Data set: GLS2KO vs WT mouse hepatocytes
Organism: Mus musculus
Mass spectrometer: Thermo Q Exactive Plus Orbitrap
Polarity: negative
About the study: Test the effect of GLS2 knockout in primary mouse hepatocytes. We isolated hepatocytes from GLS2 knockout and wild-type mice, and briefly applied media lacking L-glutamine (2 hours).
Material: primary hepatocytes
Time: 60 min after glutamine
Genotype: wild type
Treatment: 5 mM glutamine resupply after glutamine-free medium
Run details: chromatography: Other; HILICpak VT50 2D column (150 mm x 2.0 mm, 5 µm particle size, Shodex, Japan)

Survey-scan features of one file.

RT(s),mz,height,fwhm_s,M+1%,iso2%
1233,69.010,4.9e4,61,-,-
1233,75.075,4.6e4,4,-,-
1234,72.993,7.2e4,13,-,-
1235,83.025,1.3e5,8,3,7
1237,126.926,9.5e4,5,-,-
1237,126.884,6.0e4,4,-,-
1238,126.886,7.5e4,8,-,-
1241,126.952,6.8e4,10,-,-
1242,91.004,2.1e5,12,-,-
1244,126.859,6.5e4,17,-,-
1244,126.214,4.3e4,10,-,-
1247,127.603,4.3e4,17,-,-
1247,69.010,4.3e4,8,-,-
1250,126.557,4.3e4,10,-,-
1251,126.859,4.6e4,6,-,-
1252,250.841,2.4e5,149,-,-
1252,247.094,2.0e5,27,-,-
1252,211.883,8.3e4,165,-,-
1252,269.076,6.6e4,25,-,-
1252,127.602,6.5e4,10,-,-
1253,126.214,6.4e4,4,-,-
1255,91.004,2.3e5,26,-,-
1255,83.025,1.4e5,19,-,-
1255,126.925,1.3e5,8,-,-
1255,89.025,9.2e4,47,-,-
1255,72.993,8.3e4,15,-,-
1255,117.000,3.6e4,36,-,-
1256,127.052,1.9e5,4,-,-
1256,126.886,1.1e5,8,-,-
1256,98.849,6.0e4,5,-,-
1256,74.943,3.7e4,5,-,-
1256,126.760,1.3e5,3,-,-
1256,99.050,3.9e4,4,-,-
1257,126.885,9.4e4,5,-,-
1258,323.973,8.0e4,131,5,-
1258,126.214,6.2e4,4,-,-
1258,127.255,4.1e4,10,-,-
1260,126.926,5.3e4,7,-,-
1261,126.885,9.7e4,5,-,-
1261,126.952,6.5e4,16,-,-
1261,69.010,5.8e4,29,-,-
1263,126.760,6.0e4,6,-,-
1263,127.603,5.3e4,15,-,-
1264,126.925,5.1e4,12,-,-
1266,126.886,6.5e4,10,-,-
1267,126.952,5.4e4,9,-,-
1269,127.052,1.8e5,4,-,-
1270,126.214,4.3e4,17,-,-
1271,126.859,5.4e4,15,-,-
1272,173.102,5.1e4,258,-,-
1273,126.859,5.5e4,4,-,-
1279,126.760,5.3e4,5,-,-
1279,126.952,4.7e4,8,-,-
1279,635.147,5.7e4,21,-,-
1280,99.050,9.1e4,4,-,-
1280,98.849,6.6e4,4,-,-
1280,434.994,5.8e4,21,-,-
1280,75.075,3.9e4,4,-,-
1281,72.993,8.4e4,28,-,-
1281,161.046,6.9e4,21,-,-
1281,158.083,6.1e4,317,-,-
1285,126.760,2.1e5,5,-,-
1286,126.925,6.9e4,10,-,-
1286,126.886,6.4e4,4,-,-
1287,396.048,1.7e5,28,12,4
1287,308.073,1.2e5,23,-,-
1287,455.972,1.1e5,37,-,-
1287,126.885,8.2e4,7,-,-
1287,131.035,5.2e4,28,-,-
1287,418.030,3.8e4,41,11,-
1288,343.978,2.3e5,30,8,32
1288,83.025,1.5e5,57,-,-
1288,126.925,1.2e5,4,-,-
1288,72.993,1.1e5,14,-,-
1288,119.035,8.6e4,98,-,-
1288,477.954,6.6e4,30,11,-
1288,127.602,5.6e4,11,-,-
1288,126.214,5.5e4,7,-,-
1288,99.050,5.5e4,11,-,-
1288,165.020,4.2e4,28,-,-
1288,117.000,3.9e4,76,-,-
1288,188.906,3.8e4,32,-,-
1289,126.884,5.2e4,6,-,-
1290,127.051,2.4e5,8,-,-
1290,126.886,6.9e4,6,-,-
1290,126.926,6.1e4,5,-,-
1292,126.926,5.4e4,7,-,-
1295,127.052,1.0e5,6,-,-
1295,69.010,4.3e4,7,-,-
1296,91.004,2.4e5,21,1,-
1296,76.012,9.5e4,35,-,-
1298,101.025,9.6e4,18,-,-
1298,89.025,8.8e4,55,-,-
1298,126.885,6.4e4,4,-,-
1302,98.849,5.9e4,6,-,-
1303,126.952,5.5e4,13,-,-
1305,127.603,5.6e4,8,-,-
1305,126.859,5.4e4,21,-,-
1306,127.052,2.6e5,4,-,-
1307,98.849,5.0e4,8,-,-
